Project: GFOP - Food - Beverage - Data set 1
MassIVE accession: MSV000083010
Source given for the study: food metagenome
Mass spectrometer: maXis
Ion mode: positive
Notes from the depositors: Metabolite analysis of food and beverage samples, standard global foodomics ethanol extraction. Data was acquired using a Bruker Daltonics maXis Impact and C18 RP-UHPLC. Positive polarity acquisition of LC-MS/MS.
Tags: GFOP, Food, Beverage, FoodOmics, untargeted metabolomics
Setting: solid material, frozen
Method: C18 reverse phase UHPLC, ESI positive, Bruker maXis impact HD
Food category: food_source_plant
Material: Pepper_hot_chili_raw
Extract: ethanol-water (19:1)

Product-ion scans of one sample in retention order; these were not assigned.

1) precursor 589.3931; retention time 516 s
89.0659 : 22, 99.0486 : 13, 133.0937 : 25, 177.1220 : 9,
239.2512 : 11, 283.2799 : 469, 284.2836 : 103, 285.2890 : 11,
309.2986 : 203, 310.3025 : 51, 311.3124 : 13, 347.1873 : 15,
391.2249 : 12, 393.2318 : 13, 435.2491 : 17, 479.2802 : 14,
481.2945 : 13, 586.3900 : 12, 589.3928 : 999

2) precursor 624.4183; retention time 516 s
133.0941 : 17, 309.2979 : 282, 310.3017 : 64, 311.3104 : 17,
393.9935 : 13, 415.9978 : 11, 456.0163 : 18, 476.0234 : 17,
478.0191 : 38, 540.0394 : 88, 541.0445 : 11, 558.0502 : 31,
621.4028 : 24, 621.9138 : 17, 622.0671 : 999, 624.4155 : 733

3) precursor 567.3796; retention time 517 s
85.1083 : 7, 87.0476 : 8, 89.0668 : 10, 99.0507 : 20,
111.0492 : 7, 133.0941 : 16, 177.1208 : 8, 283.2802 : 415,
284.2838 : 105, 305.1836 : 7, 309.2962 : 55, 310.2984 : 11,
311.3166 : 7, 347.1963 : 10, 349.2032 : 8, 391.2160 : 13,
435.2448 : 7, 437.2618 : 10, 479.2695 : 9, 523.3052 : 12,
564.3688 : 21, 564.8704 : 15, 565.3678 : 7, 567.3782 : 999

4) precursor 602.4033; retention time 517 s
83.0912 : 6, 89.0665 : 14, 99.0512 : 14, 109.1081 : 8,
121.1095 : 8, 133.0949 : 28, 135.1269 : 10, 155.0778 : 8,
177.1229 : 11, 265.2707 : 11, 283.2809 : 30, 284.2856 : 7,
309.2985 : 388, 310.3022 : 98, 311.3098 : 27, 391.2184 : 6,
435.2443 : 6, 437.2645 : 13, 481.2797 : 5, 523.3098 : 8,
599.3938 : 30, 599.8975 : 13, 600.3983 : 7, 602.4024 : 999

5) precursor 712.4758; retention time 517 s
95.0920 : 16, 109.1088 : 18, 123.1245 : 23, 133.0950 : 18,
137.1416 : 13, 239.2516 : 39, 263.2544 : 39, 282.2964 : 14,
306.2984 : 40, 309.2983 : 236, 310.3018 : 52, 313.2945 : 24,
337.2958 : 26, 575.5403 : 999, 576.5429 : 241, 712.4751 : 515

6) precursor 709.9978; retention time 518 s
87.0503 : 17, 89.0661 : 38, 99.0491 : 17, 111.0502 : 16,
121.1097 : 14, 133.0936 : 65, 144.0870 : 23, 155.0797 : 18,
177.1241 : 39, 243.1384 : 14, 305.1788 : 13, 309.2988 : 999,
310.3024 : 230, 311.3131 : 27, 349.2072 : 21, 353.3286 : 14,
393.2351 : 20, 435.2483 : 14, 437.2627 : 23, 479.2776 : 17,
481.2956 : 17, 523.3087 : 22, 525.3251 : 19, 567.3317 : 20,
575.5400 : 83, 611.3602 : 13

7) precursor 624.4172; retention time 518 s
309.2983 : 122, 310.3009 : 26, 393.9946 : 18, 414.0065 : 12,
416.0003 : 12, 456.0154 : 19, 476.0219 : 18, 478.0195 : 37,
540.0399 : 91, 541.0443 : 11, 558.0520 : 33, 622.0684 : 999,
624.4169 : 207

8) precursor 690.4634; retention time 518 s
89.0662 : 10, 99.0508 : 11, 109.1092 : 6, 111.0511 : 6,
133.0944 : 24, 135.1277 : 6, 144.0865 : 9, 155.0797 : 6,
177.1222 : 11, 265.2686 : 8, 307.2839 : 14, 309.2988 : 413,
310.3013 : 106, 311.3049 : 15, 349.2039 : 7, 391.2179 : 6,
393.2356 : 9, 437.2625 : 12, 479.2753 : 10, 481.2939 : 9,
523.3057 : 11, 525.3222 : 10, 567.3338 : 8, 611.3636 : 6,
687.4505 : 13, 687.9597 : 13, 690.4605 : 999

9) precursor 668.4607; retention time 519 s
89.0674 : 13, 99.0530 : 9, 111.0524 : 5, 133.0970 : 21,
144.0882 : 7, 155.0833 : 6, 177.1271 : 9, 265.2750 : 8,
309.3043 : 402, 310.3077 : 98, 311.3113 : 12, 349.2124 : 5,
393.2434 : 6, 435.2552 : 8, 437.2722 : 10, 479.2874 : 11,
481.2994 : 7, 523.3154 : 10, 525.3318 : 8, 567.3488 : 9,
665.4466 : 13, 665.9532 : 12, 666.4553 : 7, 668.4586 : 999

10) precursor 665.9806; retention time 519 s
87.0513 : 14, 89.0680 : 33, 99.0517 : 17, 111.0536 : 16,
133.0969 : 65, 135.1272 : 12, 144.0900 : 15, 155.0828 : 20,
177.1273 : 31, 265.2726 : 16, 309.2276 : 11, 309.3044 : 999,
310.3077 : 231, 311.3115 : 26, 349.2110 : 15, 353.3316 : 12,
393.2422 : 23, 435.2579 : 12, 437.2714 : 19, 479.2852 : 20,
481.3026 : 17, 523.3143 : 18, 525.3315 : 11, 567.3471 : 16,
569.3567 : 11, 611.3734 : 11

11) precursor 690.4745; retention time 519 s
83.0930 : 7, 87.0519 : 9, 89.0672 : 25, 99.0524 : 9,
111.0545 : 7, 133.0972 : 36, 135.1269 : 9, 166.1036 : 9,
177.1266 : 19, 265.2772 : 12, 307.2892 : 14, 309.3046 : 560,
310.3075 : 124, 311.3117 : 17, 349.2131 : 12, 353.3329 : 8,
393.2381 : 13, 437.2717 : 14, 479.2856 : 11, 481.3002 : 13,
523.3110 : 12, 549.5338 : 10, 569.3615 : 7, 611.3741 : 8,
655.4022 : 7, 687.4634 : 15, 688.4719 : 10, 690.4730 : 999

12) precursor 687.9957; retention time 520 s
89.0670 : 40, 99.0535 : 27, 111.0522 : 15, 133.0964 : 73,
144.0884 : 15, 166.1057 : 13, 177.1262 : 43, 221.1506 : 13,
265.2753 : 21, 305.1827 : 14, 309.3049 : 999, 310.3079 : 230,
311.3114 : 33, 349.2145 : 15, 353.3379 : 13, 375.2290 : 11,
393.2465 : 20, 437.2712 : 25, 479.2858 : 16, 481.3047 : 19,
507.3206 : 13, 523.3063 : 15, 525.3340 : 14, 549.5333 : 16,
567.3440 : 15, 569.3624 : 12, 663.4183 : 13

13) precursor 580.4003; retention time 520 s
89.0671 : 29, 99.0527 : 24, 107.0868 : 8, 109.1111 : 10,
121.1107 : 13, 133.0975 : 28, 135.1282 : 14, 144.0854 : 14,
149.1434 : 16, 155.0863 : 13, 173.0955 : 8, 177.1256 : 16,
265.2746 : 22, 283.2909 : 44, 309.2373 : 8, 309.3045 : 646,
310.3073 : 173, 311.3094 : 30, 331.2001 : 17, 391.2218 : 9,
435.2555 : 17, 523.3132 : 10, 555.3676 : 11, 577.3932 : 30,
577.8922 : 12, 578.3967 : 25, 580.3990 : 999

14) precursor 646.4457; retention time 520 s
89.0682 : 12, 99.0525 : 8, 111.0532 : 6, 133.0972 : 18,
135.1279 : 5, 177.1270 : 6, 265.2755 : 7, 309.3051 : 363,
310.3087 : 79, 311.3117 : 11, 349.2131 : 5, 391.2281 : 6,
393.2442 : 9, 435.2572 : 8, 437.2747 : 8, 479.2884 : 9,
481.3025 : 7, 523.3184 : 10, 567.3460 : 6, 643.4356 : 17,
643.9384 : 13, 644.4366 : 6, 646.4451 : 999

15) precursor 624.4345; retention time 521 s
87.0518 : 5, 89.0679 : 15, 99.0525 : 8, 111.0533 : 7,
133.0976 : 19, 135.1288 : 6, 177.1272 : 7, 265.2752 : 6,
309.3051 : 410, 310.3086 : 94, 311.3120 : 13, 349.2135 : 5,
391.2281 : 6, 435.2562 : 7, 437.2726 : 5, 476.0352 : 5,
478.0329 : 8, 479.2873 : 8, 481.3019 : 5, 523.3177 : 7,
540.0514 : 30, 558.0643 : 10, 567.3503 : 5, 621.4220 : 23,
621.9220 : 14, 622.0820 : 260, 622.4236 : 5, 624.4301 : 999

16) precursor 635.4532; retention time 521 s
87.0529 : 19, 89.0684 : 43, 95.0937 : 15, 97.1098 : 14,
99.0517 : 22, 109.1114 : 11, 111.0523 : 12, 133.0967 : 72,
135.1266 : 14, 155.0850 : 19, 177.1266 : 23, 265.2764 : 18,
305.1840 : 14, 309.3052 : 999, 310.3084 : 259, 311.3137 : 31,
349.2093 : 17, 393.2416 : 24, 435.2583 : 23, 479.2876 : 24,
481.3085 : 15, 523.3190 : 20, 525.3334 : 11, 567.3473 : 16,
632.4171 : 136, 632.9210 : 79, 633.4189 : 54, 633.9270 : 22

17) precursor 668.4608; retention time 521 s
89.0685 : 44, 95.0930 : 12, 118.0956 : 12, 133.0966 : 62,
135.1257 : 15, 144.0880 : 26, 166.1038 : 24, 177.1267 : 29,
265.2773 : 16, 309.3048 : 999, 310.3092 : 207, 311.3084 : 30,
349.2137 : 18, 353.3369 : 15, 391.2270 : 12, 393.2456 : 29,
437.2735 : 24, 481.2997 : 12, 523.3156 : 15, 665.4545 : 14,
666.4606 : 16, 668.4591 : 861

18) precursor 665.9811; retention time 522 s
87.0523 : 11, 89.0674 : 37, 97.1109 : 19, 109.1108 : 18,
121.1127 : 13, 133.0978 : 82, 135.1285 : 22, 144.0896 : 35,
166.1050 : 20, 177.1274 : 48, 188.1172 : 12, 265.2723 : 14,
309.3057 : 999, 310.3094 : 187, 311.3151 : 33, 349.2106 : 13,
353.3347 : 21, 393.2376 : 26, 435.2580 : 16, 437.2736 : 23,
569.3589 : 11, 613.3939 : 12

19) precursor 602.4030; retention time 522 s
89.0656 : 16, 95.0916 : 5, 99.0506 : 8, 133.0939 : 20,
135.1243 : 6, 177.1232 : 8, 265.2669 : 8, 309.2977 : 396,
310.3011 : 96, 311.3046 : 14, 349.2061 : 6, 435.2449 : 7,
479.2777 : 7, 523.3036 : 7, 599.3916 : 23, 599.8932 : 15,
600.3951 : 8, 602.4004 : 999

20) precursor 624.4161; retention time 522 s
89.0656 : 14, 95.0917 : 8, 133.0937 : 29, 135.1253 : 7,
177.1235 : 11, 265.2682 : 11, 309.2978 : 497, 310.3011 : 115,
311.3043 : 14, 349.2032 : 11, 393.2356 : 9, 393.9956 : 11,
414.0025 : 11, 415.9966 : 9, 435.2485 : 9, 437.2579 : 9,
456.0158 : 14, 476.0228 : 14, 478.0180 : 27, 479.2749 : 9,
540.0381 : 69, 541.0427 : 8, 558.0505 : 25, 621.4061 : 21,
621.9064 : 21, 622.0665 : 649, 622.4120 : 8, 624.4151 : 999

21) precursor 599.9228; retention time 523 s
87.0499 : 11, 89.0658 : 38, 99.0502 : 20, 109.1079 : 12,
111.0496 : 12, 121.1084 : 12, 133.0946 : 52, 135.1256 : 17,
155.0786 : 12, 177.1227 : 19, 265.2687 : 21, 305.1754 : 10,
309.2976 : 999, 310.3015 : 217, 311.3039 : 25, 349.2070 : 12,
391.2216 : 17, 393.2349 : 14, 419.2506 : 10, 435.2442 : 20,
437.2620 : 17, 479.2755 : 17, 481.2845 : 11, 523.3026 : 15

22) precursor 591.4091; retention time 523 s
89.0657 : 47, 99.0509 : 24, 109.1073 : 15, 111.0512 : 19,
121.1089 : 17, 133.0941 : 69, 135.1234 : 12, 155.0793 : 17,
177.1220 : 21, 247.2578 : 12, 265.2667 : 19, 305.1761 : 14,
309.2975 : 999, 310.3012 : 221, 311.3048 : 32, 349.2063 : 17,
391.2151 : 16, 393.2319 : 16, 435.2491 : 20, 437.2627 : 16,
479.2735 : 19, 521.2886 : 12, 523.3015 : 13, 565.3167 : 13,
588.3721 : 16, 588.8814 : 16

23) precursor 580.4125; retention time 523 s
87.0494 : 11, 89.0659 : 38, 99.0498 : 20, 109.1074 : 11,
111.0516 : 16, 121.1087 : 14, 133.0940 : 51, 135.1234 : 16,
155.0796 : 16, 177.1227 : 16, 265.2688 : 16, 309.2977 : 999,
310.3008 : 233, 311.3049 : 30, 391.2175 : 11, 393.2358 : 11,
435.2477 : 12, 479.2774 : 13, 577.3774 : 60, 577.8788 : 39,
578.3823 : 16

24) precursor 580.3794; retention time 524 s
89.0639 : 15, 95.0905 : 6, 99.0485 : 9, 111.0491 : 6,
121.1068 : 7, 133.0926 : 21, 135.1227 : 8, 155.0784 : 5,
177.1214 : 7, 265.2648 : 8, 309.2932 : 424, 310.2968 : 99,
311.2999 : 12, 349.1991 : 5, 393.2284 : 6, 435.2391 : 6,
479.2702 : 7, 565.3082 : 5, 577.3691 : 31, 577.8699 : 23,
578.3731 : 8, 580.3779 : 999

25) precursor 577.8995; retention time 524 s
87.0484 : 14, 89.0642 : 32, 95.0899 : 19, 99.0487 : 21,
109.1068 : 16, 111.0495 : 14, 121.1062 : 14, 133.0923 : 60,
135.1223 : 15, 155.0764 : 12, 177.1203 : 16, 247.2544 : 12,
265.2657 : 23, 305.1737 : 12, 309.2933 : 999, 310.2967 : 191,
311.3011 : 28, 331.1886 : 12, 349.1988 : 15, 391.2137 : 10,
393.2262 : 14, 435.2422 : 20, 437.2571 : 11, 479.2678 : 14,
523.2940 : 10

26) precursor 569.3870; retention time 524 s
87.0489 : 12, 89.0647 : 52, 99.0489 : 33, 111.0494 : 22,
121.1067 : 17, 133.0916 : 73, 135.1239 : 19, 155.0761 : 20,
177.1209 : 24, 247.2535 : 16, 265.2654 : 19, 305.1738 : 16,
309.2934 : 999, 310.2968 : 263, 311.2971 : 31, 349.2000 : 27,
391.2130 : 24, 393.2270 : 21, 435.2402 : 28, 437.2537 : 14,
479.2711 : 21, 521.2830 : 13, 523.2960 : 12, 565.3087 : 15

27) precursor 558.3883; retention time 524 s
81.0737 : 11, 87.0487 : 14, 89.0644 : 38, 95.0908 : 18,
99.0490 : 19, 109.1063 : 11, 111.0497 : 12, 121.1066 : 17,
133.0921 : 49, 135.1226 : 15, 155.0780 : 17, 177.1206 : 13,
247.2536 : 11, 265.2646 : 19, 309.2932 : 999, 310.2967 : 239,
311.2987 : 30, 391.2137 : 12, 435.2413 : 12, 479.2693 : 13,
555.3553 : 71, 555.8569 : 53, 556.3567 : 22

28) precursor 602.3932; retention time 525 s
89.0651 : 36, 95.0904 : 15, 121.1075 : 16, 133.0925 : 65,
135.1232 : 26, 144.0832 : 20, 166.0960 : 15, 177.1199 : 35,
265.2678 : 22, 305.1688 : 10, 309.2933 : 999, 310.2966 : 216,
311.2971 : 26, 349.2013 : 23, 353.3226 : 11, 393.2273 : 22,
437.2572 : 16, 602.3922 : 366

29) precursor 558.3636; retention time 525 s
87.0483 : 11, 89.0638 : 30, 95.0901 : 15, 97.1058 : 10,
99.0487 : 17, 109.1058 : 11, 111.0494 : 8, 121.1069 : 14,
133.0916 : 41, 135.1226 : 14, 155.0783 : 8, 177.1198 : 11,
247.2532 : 8, 265.2642 : 13, 309.2926 : 760, 310.2960 : 165,
311.2984 : 15, 349.1999 : 8, 391.2101 : 9, 435.2378 : 9,
555.3536 : 47, 555.8569 : 33, 556.3570 : 13, 558.3624 : 999

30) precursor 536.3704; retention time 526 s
87.0486 : 15, 89.0634 : 43, 95.0902 : 18, 99.0490 : 19,
109.1062 : 14, 111.0494 : 20, 121.1075 : 22, 133.0916 : 62,
135.1230 : 24, 149.1382 : 11, 155.0776 : 16, 177.1195 : 13,
265.2638 : 19, 309.2926 : 999, 310.2957 : 236, 311.3000 : 32,
533.3403 : 70, 533.8413 : 52, 534.3438 : 20

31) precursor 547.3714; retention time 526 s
89.0649 : 34, 95.0906 : 16, 99.0492 : 33, 109.1054 : 18,
111.0484 : 13, 121.1067 : 18, 133.0921 : 64, 135.1227 : 24,
155.0778 : 15, 177.1201 : 20, 265.2634 : 20, 305.1714 : 15,
309.2924 : 999, 310.2962 : 187, 311.2976 : 33, 349.2010 : 22,
393.2300 : 24, 435.2429 : 15, 437.2539 : 17, 477.2513 : 14,
479.2666 : 16, 521.2792 : 16

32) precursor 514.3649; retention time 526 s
83.0905 : 11, 87.0487 : 18, 89.0642 : 43, 95.0907 : 14,
97.1061 : 14, 99.0489 : 21, 109.1065 : 13, 111.0488 : 20,
121.1068 : 23, 122.0704 : 12, 133.0917 : 59, 135.1216 : 20,
149.1379 : 12, 155.0779 : 24, 177.1203 : 14, 265.2632 : 20,
309.2924 : 999, 310.2959 : 240, 311.2987 : 28, 511.3254 : 33,
511.8286 : 26, 512.3298 : 12

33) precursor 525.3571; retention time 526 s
89.0646 : 38, 95.0902 : 26, 97.1054 : 15, 99.0483 : 38,
111.0498 : 15, 121.1060 : 28, 133.0914 : 59, 135.1214 : 24,
155.0765 : 16, 247.2548 : 16, 265.2636 : 39, 305.1712 : 23,
309.2921 : 999, 310.2973 : 245, 311.3001 : 28, 331.1869 : 17,
347.1841 : 16, 349.1994 : 16, 391.2110 : 27, 435.2394 : 16,
477.2523 : 22, 521.2781 : 32, 522.6223 : 122, 523.6221 : 34

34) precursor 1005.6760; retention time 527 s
133.0911 : 8, 309.2917 : 87, 310.2951 : 58, 311.2981 : 11,
1001.7230 : 15, 1002.7268 : 12, 1005.6762 : 999

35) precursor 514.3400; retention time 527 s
83.0899 : 16, 87.0478 : 12, 89.0635 : 39, 95.0897 : 22,
97.1058 : 11, 99.0482 : 16, 109.1061 : 20, 121.1053 : 22,
133.0911 : 56, 135.1230 : 22, 155.0761 : 13, 177.1205 : 19,
238.1051 : 12, 265.2627 : 19, 282.1324 : 10, 309.2919 : 999,
310.2952 : 222, 311.2979 : 23, 511.3246 : 59, 511.8258 : 51,
512.3285 : 27, 514.3328 : 520

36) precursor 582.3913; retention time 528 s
87.0451 : 7, 89.0638 : 35, 95.0910 : 10, 109.1048 : 9,
111.0496 : 7, 121.1077 : 7, 133.0912 : 33, 135.1221 : 11,
144.0845 : 17, 166.0981 : 10, 177.1184 : 15, 188.1082 : 8,
247.2527 : 7, 265.2659 : 19, 309.2915 : 679, 310.2952 : 188,
311.3016 : 23, 349.1969 : 15, 353.3228 : 8, 393.2261 : 12,
569.3391 : 9, 579.3828 : 30, 579.8832 : 15, 580.3759 : 277,
580.8795 : 154, 582.3909 : 999

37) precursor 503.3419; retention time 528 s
81.0740 : 25, 87.0484 : 25, 89.0632 : 44, 95.0910 : 30,
99.0482 : 20, 107.0896 : 27, 109.1076 : 19, 121.1061 : 28,
123.1198 : 20, 133.0932 : 41, 135.1219 : 42, 177.1176 : 16,
247.2533 : 23, 261.1402 : 15, 265.2673 : 32, 305.1664 : 21,
309.2921 : 999, 310.2958 : 200, 311.2985 : 27, 347.1769 : 16,
349.2019 : 23, 391.2134 : 50, 433.2228 : 16, 477.2493 : 34

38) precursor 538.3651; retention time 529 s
81.0741 : 9, 83.0897 : 7, 89.0637 : 24, 95.0896 : 8,
97.1051 : 9, 109.1062 : 12, 121.1054 : 10, 133.0920 : 36,
135.1229 : 14, 144.0820 : 9, 149.1396 : 7, 177.1182 : 17,
196.0944 : 7, 265.2645 : 13, 305.1681 : 8, 309.2920 : 623,
310.2954 : 152, 311.2961 : 18, 349.1968 : 11, 393.2254 : 15,
481.2801 : 7, 535.3532 : 39, 535.8566 : 30, 536.3487 : 53,
536.8496 : 21, 538.3628 : 999

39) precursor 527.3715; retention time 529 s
83.0885 : 10, 89.0635 : 40, 95.0899 : 23, 97.1044 : 14,
107.0913 : 10, 109.1063 : 21, 121.1062 : 22, 133.0918 : 71,
135.1229 : 21, 144.0827 : 11, 149.1391 : 17, 177.1192 : 25,
247.2524 : 14, 265.2636 : 18, 305.1684 : 13, 309.2918 : 999,
310.2953 : 231, 311.2975 : 27, 349.1980 : 33, 353.3187 : 14,
393.2274 : 43, 437.2521 : 26, 525.3063 : 20

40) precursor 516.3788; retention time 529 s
89.0641 : 48, 95.0900 : 16, 102.0718 : 11, 109.1058 : 15,
121.1059 : 23, 133.0911 : 61, 135.1225 : 21, 177.1194 : 16,
247.2518 : 11, 265.2618 : 16, 309.2919 : 999, 310.2957 : 226,
311.2984 : 31, 513.3405 : 27, 513.8433 : 22, 514.3333 : 55,
514.8362 : 36

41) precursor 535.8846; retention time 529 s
89.0640 : 37, 95.0895 : 18, 97.1052 : 15, 109.1052 : 24,
121.1066 : 28, 133.0913 : 72, 135.1234 : 30, 144.0825 : 20,
149.1385 : 19, 174.0785 : 10, 177.1198 : 29, 196.0937 : 12,
240.1227 : 10, 247.2511 : 15, 265.2648 : 20, 305.1674 : 11,
309.2918 : 999, 310.2940 : 227, 311.2997 : 21, 349.1974 : 19,
353.3173 : 13, 393.2262 : 21, 437.2539 : 15, 525.3077 : 12

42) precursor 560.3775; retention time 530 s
87.0471 : 14, 89.0625 : 37, 95.0902 : 30, 107.0915 : 12,
109.1063 : 17, 111.0464 : 12, 121.1069 : 16, 133.0914 : 71,
144.0851 : 20, 155.0763 : 21, 166.0949 : 11, 177.1187 : 27,
247.2533 : 14, 265.2581 : 16, 309.2921 : 999, 310.2948 : 207,
311.2958 : 28, 349.2019 : 11, 393.2269 : 12, 525.3093 : 12,
557.3722 : 26, 557.8691 : 19, 558.3604 : 598, 558.8621 : 423,
560.3766 : 961

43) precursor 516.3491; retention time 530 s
81.0734 : 9, 89.0641 : 27, 95.0894 : 18, 97.1047 : 13,
107.0917 : 8, 109.1038 : 9, 121.1062 : 17, 133.0917 : 37,
135.1223 : 18, 149.1390 : 13, 174.0798 : 11, 177.1185 : 9,
196.0931 : 11, 218.1067 : 9, 247.2531 : 15, 265.2640 : 13,
309.2914 : 659, 310.2950 : 148, 311.2984 : 20, 349.1976 : 9,
393.2256 : 8, 437.2537 : 7, 481.2794 : 8, 513.3398 : 42,
513.8412 : 29, 514.3362 : 32, 514.8364 : 15, 516.3482 : 999

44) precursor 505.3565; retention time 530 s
81.0740 : 12, 83.0895 : 17, 89.0639 : 41, 95.0901 : 23,
97.1063 : 13, 109.1047 : 28, 121.1053 : 29, 133.0908 : 49,
135.1230 : 40, 149.1393 : 19, 177.1200 : 35, 247.2493 : 11,
265.2638 : 27, 305.1703 : 13, 309.2911 : 999, 310.2950 : 257,
311.2987 : 31, 349.1977 : 34, 353.3191 : 13, 393.2266 : 57,
394.2299 : 13, 437.2564 : 22, 481.2831 : 15

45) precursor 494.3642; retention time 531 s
81.0737 : 11, 83.0901 : 17, 89.0633 : 51, 95.0888 : 25,
97.1044 : 14, 109.1068 : 16, 121.1060 : 30, 133.0912 : 62,
135.1231 : 22, 149.1390 : 11, 161.0712 : 12, 177.1197 : 19,
196.0949 : 18, 218.1071 : 18, 247.2513 : 12, 265.2639 : 15,
309.2915 : 999, 310.2948 : 234, 311.2994 : 26, 491.3253 : 53,
491.8276 : 42, 492.3263 : 28

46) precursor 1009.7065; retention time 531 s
89.0645 : 7, 133.0909 : 18, 177.1196 : 7, 309.2915 : 112,
310.2951 : 82, 311.2988 : 15, 1005.6771 : 35, 1005.7524 : 25,
1006.6804 : 42, 1006.7540 : 20, 1007.6793 : 15, 1007.7446 : 6,
1009.7068 : 999

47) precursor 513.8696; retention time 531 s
81.0727 : 15, 87.0501 : 21, 89.0629 : 39, 95.0898 : 27,
97.1057 : 13, 109.1063 : 16, 111.0483 : 14, 121.1064 : 38,
133.0911 : 60, 135.1240 : 27, 149.1378 : 18, 166.0983 : 13,
174.0784 : 21, 177.1195 : 26, 196.0962 : 21, 218.1096 : 21,
247.2523 : 17, 265.2627 : 35, 309.2913 : 999, 310.2956 : 255,
311.3009 : 17, 393.2242 : 29, 437.2532 : 13

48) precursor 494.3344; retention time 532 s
81.0731 : 15, 83.0901 : 12, 87.0476 : 13, 89.0644 : 35,
95.0886 : 27, 97.1062 : 19, 107.0894 : 14, 109.1057 : 17,
121.1072 : 21, 133.0914 : 58, 135.1224 : 30, 161.0728 : 21,
174.0774 : 22, 196.0933 : 29, 205.0971 : 13, 218.1075 : 18,
240.1210 : 19, 265.2633 : 17, 277.1062 : 11, 309.2908 : 761,
310.2948 : 205, 311.2996 : 26, 437.2533 : 13, 491.3242 : 122,
491.8281 : 91, 492.3228 : 50, 492.8244 : 12, 494.3334 : 999

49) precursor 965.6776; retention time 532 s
133.0912 : 14, 177.1193 : 6, 309.2910 : 84, 310.2941 : 65,
311.2971 : 11, 961.6477 : 20, 961.7229 : 17, 962.6506 : 22,
962.7274 : 13, 963.6541 : 9, 965.6774 : 999

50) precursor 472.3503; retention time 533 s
83.0894 : 21, 89.0641 : 56, 93.0741 : 17, 109.1031 : 21,
121.1065 : 31, 133.0893 : 58, 135.1238 : 30, 152.0641 : 27,
161.0726 : 40, 174.0793 : 68, 183.0836 : 21, 196.0945 : 71,
205.0966 : 21, 207.0624 : 16, 218.1064 : 67, 227.1111 : 21,
240.1224 : 38, 251.0886 : 24, 265.2651 : 27, 277.1058 : 16,
309.2917 : 999, 310.2933 : 231, 311.2951 : 22, 337.1830 : 17,
469.3105 : 197, 469.8105 : 189, 470.3127 : 61, 470.8087 : 21

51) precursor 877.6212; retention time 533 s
133.0913 : 7, 309.2916 : 54, 310.2945 : 47, 311.2978 : 9,
873.5900 : 7, 873.6683 : 7, 874.5944 : 10, 874.6713 : 7,
877.6218 : 999
